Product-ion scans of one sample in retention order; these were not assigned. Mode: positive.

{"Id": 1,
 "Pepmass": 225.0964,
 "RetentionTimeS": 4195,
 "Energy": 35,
 "peaks": [[165.077,0.07],[169.128,0.05],[179.008,0.07],[183.081,0.14],[183.888,0.27],[189.120,0.11],[197.128,0.08],[207.024,0.65],[208.959,1.00],[211.044,0.09]]}

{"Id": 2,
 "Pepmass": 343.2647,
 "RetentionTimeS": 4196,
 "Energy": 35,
 "peaks": [[307.243,0.03],[325.297,1.00]]}

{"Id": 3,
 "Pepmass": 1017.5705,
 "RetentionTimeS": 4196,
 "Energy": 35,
 "peaks": [[308.195,0.84],[725.582,0.25],[726.533,0.51],[822.103,0.27],[837.528,0.24],[854.800,1.00],[855.581,0.70],[933.164,0.25],[981.299,0.25],[998.879,0.56]]}

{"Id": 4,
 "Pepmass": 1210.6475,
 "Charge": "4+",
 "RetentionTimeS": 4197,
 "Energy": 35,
 "peaks": [[988.079,0.43],[1183.204,0.46],[1239.154,0.79],[1262.859,0.41],[1393.622,0.56],[1470.996,0.81],[1476.264,1.00],[1543.461,0.58],[1632.672,0.54],[1740.222,0.60]]}

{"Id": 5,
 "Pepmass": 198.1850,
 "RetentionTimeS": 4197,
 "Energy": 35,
 "peaks": [[68.964,0.53],[80.912,0.54],[83.058,0.92],[93.079,0.39],[95.034,0.48],[96.992,1.00],[106.999,0.52],[111.040,0.37],[121.025,0.50],[180.162,0.36]]}

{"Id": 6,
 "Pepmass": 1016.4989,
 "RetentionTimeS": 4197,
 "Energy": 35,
 "peaks": [[308.011,0.39],[707.224,0.20],[725.119,0.27],[854.523,1.00],[887.455,0.37],[928.895,0.16],[970.653,0.16],[987.640,0.16],[997.537,0.26],[1004.709,0.18]]}

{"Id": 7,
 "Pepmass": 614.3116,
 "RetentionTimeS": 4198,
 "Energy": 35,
 "peaks": [[441.207,0.24],[525.461,0.22],[542.419,0.28],[555.406,0.25],[560.212,0.22],[568.596,0.26],[586.686,0.36],[595.466,1.00],[596.329,0.49],[597.152,0.27]]}

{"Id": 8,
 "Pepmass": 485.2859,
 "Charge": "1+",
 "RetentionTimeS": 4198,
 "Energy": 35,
 "peaks": [[299.362,0.21],[365.226,0.15],[382.359,0.30],[403.894,0.15],[449.168,0.42],[453.221,0.19],[455.339,0.18],[457.430,0.17],[466.420,0.27],[467.409,1.00]]}

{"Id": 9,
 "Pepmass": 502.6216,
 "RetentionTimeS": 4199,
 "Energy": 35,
 "peaks": [[219.159,0.15],[329.151,0.13],[331.299,0.10],[401.246,0.10],[402.280,0.11],[456.268,0.15],[457.918,0.21],[466.741,0.25],[484.465,1.00],[485.362,0.24]]}

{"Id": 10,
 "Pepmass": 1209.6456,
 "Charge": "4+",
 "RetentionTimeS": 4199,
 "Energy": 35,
 "peaks": [[625.368,0.51],[705.267,0.49],[1155.880,0.39],[1164.854,0.59],[1183.967,0.49],[1255.312,1.00],[1262.031,0.38],[1349.752,0.84],[1394.685,0.53],[1489.124,0.49]]}

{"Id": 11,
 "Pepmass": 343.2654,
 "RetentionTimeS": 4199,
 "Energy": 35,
 "peaks": [[307.343,0.05],[314.332,0.02],[324.381,0.13],[325.275,1.00]]}

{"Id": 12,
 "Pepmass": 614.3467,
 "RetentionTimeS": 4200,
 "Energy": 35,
 "peaks": [[399.437,0.25],[434.171,0.24],[568.661,0.26],[578.499,0.25],[582.281,0.26],[595.639,1.00],[596.358,0.94],[597.179,0.23],[604.005,0.37],[606.791,0.22]]}

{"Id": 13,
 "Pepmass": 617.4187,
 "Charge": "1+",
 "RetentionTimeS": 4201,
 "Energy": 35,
 "peaks": [[207.054,0.03],[221.233,0.13],[233.114,0.03],[364.376,0.05],[459.473,0.04],[511.318,0.03],[525.456,1.00],[563.671,0.03],[581.558,0.14],[599.353,0.40]]}

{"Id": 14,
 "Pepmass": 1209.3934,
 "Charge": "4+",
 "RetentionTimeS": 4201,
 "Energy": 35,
 "peaks": [[613.921,0.48],[1155.517,0.67],[1182.019,0.42],[1191.558,1.00],[1192.218,0.54],[1332.657,0.74],[1453.594,0.33],[1470.298,0.59],[1476.188,0.61],[1560.157,0.40]]}

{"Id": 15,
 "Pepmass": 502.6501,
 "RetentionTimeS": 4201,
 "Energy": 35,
 "peaks": [[359.832,0.23],[404.400,0.19],[421.251,0.22],[456.091,0.31],[458.380,0.18],[464.912,0.28],[472.941,0.18],[484.537,1.00],[485.359,0.73],[494.418,0.19]]}

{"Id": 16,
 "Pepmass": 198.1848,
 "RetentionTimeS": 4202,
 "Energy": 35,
 "peaks": [[68.965,0.37],[81.036,0.59],[83.018,1.00],[93.063,0.34],[96.910,0.97],[106.986,0.54],[111.083,0.31],[114.057,0.34],[121.007,0.43],[180.145,0.39]]}

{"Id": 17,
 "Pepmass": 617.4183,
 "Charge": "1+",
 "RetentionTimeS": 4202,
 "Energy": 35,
 "peaks": [[221.209,0.10],[223.227,0.03],[225.097,0.05],[233.138,0.04],[364.386,0.04],[391.467,0.03],[467.443,0.03],[525.486,1.00],[581.385,0.10],[599.463,0.40]]}

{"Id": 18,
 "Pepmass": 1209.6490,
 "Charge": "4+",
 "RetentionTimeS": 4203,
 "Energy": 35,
 "peaks": [[787.409,0.40],[808.534,0.64],[1016.749,0.41],[1036.654,0.43],[1047.115,0.44],[1048.038,0.53],[1088.774,0.44],[1261.297,1.00],[1347.333,0.72],[1421.607,0.74]]}

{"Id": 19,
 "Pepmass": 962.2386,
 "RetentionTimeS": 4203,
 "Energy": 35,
 "peaks": [[589.844,0.19],[770.070,0.26],[799.876,0.19],[823.448,0.38],[860.537,0.18],[879.194,0.38],[883.020,0.49],[907.340,0.39],[925.784,0.57],[943.667,1.00]]}

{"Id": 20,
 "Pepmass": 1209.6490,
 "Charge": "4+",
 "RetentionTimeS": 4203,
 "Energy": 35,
 "peaks": [[603.608,0.18],[767.181,0.36],[1046.520,0.28],[1047.797,0.55],[1147.898,0.12],[1191.784,0.23],[1195.474,1.00],[1199.438,0.32],[1366.745,0.34],[1732.676,0.23]]}

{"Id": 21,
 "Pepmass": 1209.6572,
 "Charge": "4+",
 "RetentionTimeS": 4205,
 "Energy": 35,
 "peaks": [[672.384,0.28],[1178.812,0.33],[1191.489,0.31],[1212.678,0.27],[1307.035,0.29],[1360.357,0.29],[1427.383,0.51],[1460.116,0.45],[1476.475,1.00],[1619.675,0.36]]}

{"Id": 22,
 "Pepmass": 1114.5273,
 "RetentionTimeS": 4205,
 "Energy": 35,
 "peaks": [[805.394,0.32],[823.651,0.05],[877.573,0.04],[934.471,0.14],[952.441,1.00],[967.146,0.02],[985.638,0.03],[1039.598,0.04],[1086.330,0.06],[1096.708,0.03]]}

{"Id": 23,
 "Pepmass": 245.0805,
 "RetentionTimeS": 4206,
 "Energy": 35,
 "peaks": [[188.972,1.00],[207.050,0.05],[227.035,0.03]]}

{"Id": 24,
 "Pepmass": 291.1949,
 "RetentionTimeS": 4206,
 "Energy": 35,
 "peaks": [[179.124,0.16],[189.236,0.13],[197.162,0.95],[207.167,0.51],[217.117,0.13],[231.086,0.13],[233.168,0.35],[245.245,0.20],[255.250,0.17],[273.162,1.00]]}

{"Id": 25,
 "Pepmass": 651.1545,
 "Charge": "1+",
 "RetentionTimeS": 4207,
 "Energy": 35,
 "peaks": [[271.079,1.00],[403.288,0.03],[433.215,0.05],[475.291,0.03],[519.230,0.66],[565.100,0.05],[632.522,0.02],[633.347,0.03]]}

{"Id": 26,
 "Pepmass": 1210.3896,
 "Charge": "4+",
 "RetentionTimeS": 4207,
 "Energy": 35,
 "peaks": [[966.070,0.18],[1043.558,1.00],[1090.583,0.21],[1125.740,0.22],[1179.779,0.45],[1191.436,0.32],[1252.211,0.17],[1293.760,0.30],[1558.435,0.22],[1661.525,0.19]]}

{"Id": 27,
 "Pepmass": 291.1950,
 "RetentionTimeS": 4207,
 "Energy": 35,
 "peaks": [[151.084,0.16],[197.138,0.94],[207.155,0.59],[215.110,0.12],[217.199,0.15],[231.056,0.18],[233.080,0.34],[245.149,0.19],[255.134,0.12],[273.171,1.00]]}

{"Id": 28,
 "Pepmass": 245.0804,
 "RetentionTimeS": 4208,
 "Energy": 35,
 "peaks": [[188.986,1.00],[207.024,0.05],[227.163,0.02]]}

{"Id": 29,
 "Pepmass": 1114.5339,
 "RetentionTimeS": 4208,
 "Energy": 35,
 "peaks": [[463.437,0.02],[787.497,0.04],[805.520,0.30],[916.475,0.03],[934.503,0.04],[952.522,1.00],[967.774,0.04],[1030.514,0.02],[1039.561,0.02],[1096.439,0.04]]}

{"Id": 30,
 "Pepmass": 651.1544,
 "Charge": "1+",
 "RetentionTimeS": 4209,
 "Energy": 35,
 "peaks": [[271.088,1.00],[403.241,0.04],[433.153,0.05],[475.263,0.03],[519.171,0.64],[565.288,0.05],[633.366,0.04]]}

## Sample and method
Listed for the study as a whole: Petroselinum crispum, blank sample
Instrument: LTQ-FT (Thermo Fisher Scientific)
Run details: treatment: cultivation shelf grown; tissue: shoot; organism: Petroselinum crispum; cultivar: Paramount
Title: LC-MS analysis of parsley
